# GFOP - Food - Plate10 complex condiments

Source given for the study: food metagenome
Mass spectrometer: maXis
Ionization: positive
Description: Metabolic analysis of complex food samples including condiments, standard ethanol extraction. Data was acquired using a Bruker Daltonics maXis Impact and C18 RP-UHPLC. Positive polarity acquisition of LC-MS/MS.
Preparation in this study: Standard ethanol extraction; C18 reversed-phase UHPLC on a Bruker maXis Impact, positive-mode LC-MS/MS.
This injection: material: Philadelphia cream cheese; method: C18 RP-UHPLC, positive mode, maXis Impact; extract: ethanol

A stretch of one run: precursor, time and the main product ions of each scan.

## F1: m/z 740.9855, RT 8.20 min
  m/z (Th)          I
---------------------
    89.061         10
    95.089          4
   133.088         20
   177.116          7
   184.077         10
   243.128          5
   265.253          6
   287.154          4
   309.286        100
   310.289         30
   311.289          4
   331.185          6
   375.211          5
   437.248          5
   481.275          5

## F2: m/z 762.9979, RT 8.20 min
  m/z (Th)          I
---------------------
    89.063          5
   133.089         15
   309.286        100
   310.288         17

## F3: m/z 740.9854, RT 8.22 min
  m/z (Th)          I
---------------------
    89.061          6
   133.088         17
   155.074          4
   177.115          7
   265.262          5
   309.286        100
   310.290         20

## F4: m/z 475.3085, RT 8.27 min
  m/z (Th)          I
---------------------
   223.068          6
   225.048          4
   251.053        100
   252.055         13
   299.067          4
   307.116         96
   308.122         14
   325.129          4
   363.180         98
   364.183         29
   419.245         12
   420.250          4

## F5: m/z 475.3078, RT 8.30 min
  m/z (Th)          I
---------------------
   251.052         71
   252.055         11
   307.116        100
   308.118         18
   309.119          4
   363.179         96
   364.182         20
   419.244         10

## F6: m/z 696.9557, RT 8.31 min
  m/z (Th)          I
---------------------
   309.287         27
   310.290          5
   353.277          6
   367.255        100
   368.256         16

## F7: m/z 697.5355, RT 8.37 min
  m/z (Th)          I
---------------------
   184.077          9
   309.284          9
   353.275         11
   365.118          6
   365.273          5
   367.254        100
   368.256         26

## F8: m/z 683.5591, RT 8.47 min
  m/z (Th)          I
---------------------
   353.274        100
   354.278         21
   495.418         14
   496.419          6

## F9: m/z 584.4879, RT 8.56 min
  m/z (Th)          I
---------------------
    71.087          8
    85.105         14
    89.062         52
   113.135          8
   127.152          8
   133.089        100
   134.093          9
   177.116         44
   178.120          8
   197.234          9
   221.144         11
   265.172          8
   283.270         26
   329.309         12
   371.236         20
   558.030         19
   567.458         35
   568.464         15
   584.488         15

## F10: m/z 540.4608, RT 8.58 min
  m/z (Th)          I
---------------------
    89.065         36
   111.115         11
   133.089        100
   134.093          8
   177.117         29
   197.232         13
   283.268         24
   285.281         11
   327.208         22
   328.221          8
   523.437         25
   537.338          8

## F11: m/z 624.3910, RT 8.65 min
  m/z (Th)          I
---------------------
   309.286          4
   478.001          4
   540.018         10
   622.043        100
   624.391          6

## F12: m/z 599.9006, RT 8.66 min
  m/z (Th)          I
---------------------
   133.089          6
   177.117          4
   309.286        100
   310.290         25

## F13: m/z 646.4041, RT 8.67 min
  m/z (Th)          I
---------------------
    89.062          7
   133.090          5
   166.092          7
   184.078          8
   309.288        100
   310.290         26
   437.252          7
   569.331          4
   580.372          4
   646.401         85

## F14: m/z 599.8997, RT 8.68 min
  m/z (Th)          I
---------------------
   133.089          7
   309.286        100
   310.289         22

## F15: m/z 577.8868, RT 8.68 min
  m/z (Th)          I
---------------------
    89.062          4
   133.089          6
   309.286        100
   310.290         22

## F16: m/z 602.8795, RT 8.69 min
  m/z (Th)          I
---------------------
    89.062          4
   133.089          4
   309.286         92
   310.291         27
   602.878        100

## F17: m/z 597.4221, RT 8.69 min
  m/z (Th)          I
---------------------
   133.089          6
   177.118          4
   309.286        100
   310.291         20

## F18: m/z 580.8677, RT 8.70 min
  m/z (Th)          I
---------------------
    89.062          5
   265.259          3
   309.286         77
   310.289         18
   580.865        100

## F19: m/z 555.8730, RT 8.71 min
  m/z (Th)          I
---------------------
    89.063          4
   133.089          7
   265.260          5
   309.286        100
   310.289         22

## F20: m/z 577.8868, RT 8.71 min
  m/z (Th)          I
---------------------
   133.089          6
   309.286        100
   310.289         20

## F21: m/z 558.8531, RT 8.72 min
  m/z (Th)          I
---------------------
   121.104          3
   265.260          5
   309.286         78
   310.290         16
   558.853        100

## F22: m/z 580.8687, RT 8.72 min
  m/z (Th)          I
---------------------
   133.089          8
   309.286        100
   310.290         23
   580.867         77

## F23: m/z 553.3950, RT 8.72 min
  m/z (Th)          I
---------------------
    89.063          5
   133.092          4
   309.286        100
   310.289         22

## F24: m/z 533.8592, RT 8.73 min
  m/z (Th)          I
---------------------
    89.063          5
    99.047          4
   133.087          5
   265.261          5
   309.287        100
   310.289         22

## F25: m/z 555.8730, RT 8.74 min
  m/z (Th)          I
---------------------
    89.063          5
   133.088          7
   309.286        100
   310.291         20

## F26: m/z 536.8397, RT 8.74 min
  m/z (Th)          I
---------------------
   133.088          4
   309.286         93
   310.289         22
   536.838        100

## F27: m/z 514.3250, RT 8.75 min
  m/z (Th)          I
---------------------
    89.063          4
   121.105          5
   133.089          3
   309.287         82
   310.289         23
   514.322        100

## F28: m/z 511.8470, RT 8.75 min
  m/z (Th)          I
---------------------
   135.122          5
   309.286        100
   310.291         21

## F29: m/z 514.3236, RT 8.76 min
  m/z (Th)          I
---------------------
    89.062          4
    99.048          4
   133.089          3
   265.259          3
   309.286         69
   310.290         19
   311.295          4
   514.324        100

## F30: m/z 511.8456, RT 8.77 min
  m/z (Th)          I
---------------------
    89.063          5
   121.105          7
   133.086          8
   265.263          5
   309.285        100
   310.289         27
   391.206          4

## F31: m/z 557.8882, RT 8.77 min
  m/z (Th)          I
---------------------
    89.063          4
   133.089          7
   309.286        100
   310.289         21
   311.294          5

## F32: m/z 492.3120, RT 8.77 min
  m/z (Th)          I
---------------------
    89.062          7
   133.091          5
   309.285        100
   310.288         24
   433.215          6
   492.310         96

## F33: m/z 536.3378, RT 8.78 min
  m/z (Th)          I
---------------------
    89.062          4
   133.089          6
   177.116          4
   309.286        100
   310.289         25
   536.339          9

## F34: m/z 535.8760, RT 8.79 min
  m/z (Th)          I
---------------------
   133.089          7
   309.286        100
   310.291         18

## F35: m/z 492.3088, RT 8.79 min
  m/z (Th)          I
---------------------
    89.057          5
    97.105          4
   133.087          8
   149.131          4
   177.117          6
   309.284        100
   310.289         25
   311.297          4
   492.311         35

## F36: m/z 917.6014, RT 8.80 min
  m/z (Th)          I
---------------------
    89.063          1
   133.090          1
   309.239          1
   309.286         10
   310.291          7
   311.291          2
   353.316          1
   365.109          1
   913.654          1
   914.652          1
   917.602        100

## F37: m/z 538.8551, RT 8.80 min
  m/z (Th)          I
---------------------
    89.062          6
   121.104          5
   123.118          4
   133.090          6
   309.286        100
   310.290         32
   365.118          9
   393.216          7
   536.336         35
   536.839         21
   537.346          4
   538.853         90

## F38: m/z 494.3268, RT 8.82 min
  m/z (Th)          I
---------------------
    89.062          6
   184.077          5
   309.287         89
   310.290         21
   492.311          6
   494.326        100

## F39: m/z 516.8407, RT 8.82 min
  m/z (Th)          I
---------------------
    95.090          5
   107.089          4
   109.106          7
   121.106          4
   133.090          5
   135.124          7
   149.136          5
   177.114          4
   247.249          6
   309.286        100
   310.289         26
   311.291          6
   514.320         14
   514.830          7
   516.840         99

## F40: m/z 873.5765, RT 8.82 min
  m/z (Th)          I
---------------------
    89.062          1
   133.089          1
   184.078          1
   309.286         14
   310.289          8
   311.293          1
   353.312          1
   870.621          1
   873.575        100

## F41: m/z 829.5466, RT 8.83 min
  m/z (Th)          I
---------------------
   184.078          1
   309.286          5
   310.290          4
   311.295          1
   829.547        100

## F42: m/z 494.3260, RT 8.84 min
  m/z (Th)          I
---------------------
    95.089          5
   109.102          6
   121.103          5
   309.287         63
   310.285         13
   365.117          8
   492.309         10
   494.326        100

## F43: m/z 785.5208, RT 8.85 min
  m/z (Th)          I
---------------------
   184.078          5
   309.285          2
   310.287          2
   311.291          1
   365.114          1
   782.557          1
   785.519        100

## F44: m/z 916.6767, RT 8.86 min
  m/z (Th)          I
---------------------
    89.062          5
   133.089         13
   177.117          6
   309.286        100
   310.289         23
   916.678         16

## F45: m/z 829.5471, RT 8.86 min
  m/z (Th)          I
---------------------
   133.088         10
   177.118          4
   309.286        100
   310.289         25
   311.291          4
   829.547         75

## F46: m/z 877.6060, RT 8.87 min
  m/z (Th)          I
---------------------
    89.061          1
   133.088          1
   177.118          1
   309.286         11
   310.289         11
   311.292          2
   873.578          2
   873.655          1
   874.586          2
   874.659          1
   875.580          1
   877.606        100

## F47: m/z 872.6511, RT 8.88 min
  m/z (Th)          I
---------------------
   133.089         11
   177.116          5
   309.286        100
   310.289         23
   872.651         13

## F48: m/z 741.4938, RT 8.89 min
  m/z (Th)          I
---------------------
   133.089          2
   184.077          2
   309.284         15
   310.284          3
   365.117          4
   366.117          4
   395.289          3
   445.315          2
   741.494        100

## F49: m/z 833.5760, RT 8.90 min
  m/z (Th)          I
---------------------
   133.089          1
   134.092          1
   309.285         11
   310.289          9
   311.293          3
   365.118          1
   829.545          2
   830.553          4
   831.505          1
   831.555          1
   833.578        100

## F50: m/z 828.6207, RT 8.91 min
  m/z (Th)          I
---------------------
   133.090          7
   177.116          5
   309.286        100
   310.289         21
   828.622         10

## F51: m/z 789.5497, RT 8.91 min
  m/z (Th)          I
---------------------
    89.061          1
   133.089          1
   177.116          1
   184.078          2
   309.287          7
   310.289          8
   311.291          2
   365.114          1
   785.530          1
   786.526          2
   786.611          1
   787.522          1
   789.550        100

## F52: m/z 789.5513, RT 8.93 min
  m/z (Th)          I
---------------------
   133.088          1
   184.077          5
   309.286          7
   310.291          8
   311.292          3
   365.115          1
   785.522          2
   786.520          6
   786.601          1
   787.467          1
   787.517          1
   789.550        100

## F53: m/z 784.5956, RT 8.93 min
  m/z (Th)          I
---------------------
   133.089          8
   177.117          4
   184.077          6
   309.285        100
   310.289         21
   784.594          5

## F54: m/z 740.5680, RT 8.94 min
  m/z (Th)          I
---------------------
   133.088          8
   309.286        100
   310.289         21
   740.568          5

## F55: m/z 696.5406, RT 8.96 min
  m/z (Th)          I
---------------------
   133.088          7
   309.286        100
   310.289         22
   693.432          6

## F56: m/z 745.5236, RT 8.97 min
  m/z (Th)          I
---------------------
   184.075          4
   309.287          5
   310.290          8
   311.293          3
   741.490          2
   742.390          1
   742.501         17
   743.498          5
   745.524        100

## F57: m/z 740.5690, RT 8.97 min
  m/z (Th)          I
---------------------
   133.087          8
   177.116          5
   309.286        100
   310.290         26
   365.115         33
   740.568          5

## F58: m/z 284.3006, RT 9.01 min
  m/z (Th)          I
---------------------
   102.093          7
   115.058          9
   135.048         19
   143.054          4
   159.048          4
   171.047         12
   173.062          5
   186.189          3
   201.059         49
   202.061          4
   284.302        100

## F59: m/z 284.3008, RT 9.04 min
  m/z (Th)          I
---------------------
    88.077          9
   102.094          7
   112.078          3
   115.057         14
   116.110          5
   130.124          3
   135.046         15
   143.051          9
   158.160          4
   171.045         10
   201.059         47
   202.061          4
   228.239          4
   284.300        100

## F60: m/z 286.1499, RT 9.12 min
  m/z (Th)          I
---------------------
   112.077          6
   115.057         18
   135.046         29
   143.052         15
   151.099          5
   171.048         28
   173.060          6
   201.001          5
   201.058        100
   202.062          9
   284.302         13
   286.150         20

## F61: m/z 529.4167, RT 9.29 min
  m/z (Th)          I
---------------------
   365.112         11
   529.418        100

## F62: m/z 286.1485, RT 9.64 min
  m/z (Th)          I
---------------------
   115.057         22
   135.046         41
   143.051         19
   151.100          5
   159.047          6
   171.048         23
   173.057          4
   201.023          5
   201.058        100
   202.062         10
   210.882          4
   284.297          6
   286.150         10

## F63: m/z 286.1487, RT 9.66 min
  m/z (Th)          I
---------------------
   112.077          5
   115.055         24
   135.045         49
   136.048          5
   143.052         26
   171.050         14
   172.051          4
   173.065          8
   201.058        100
   202.060         12
   210.885          7
   228.899          5
   284.301         11
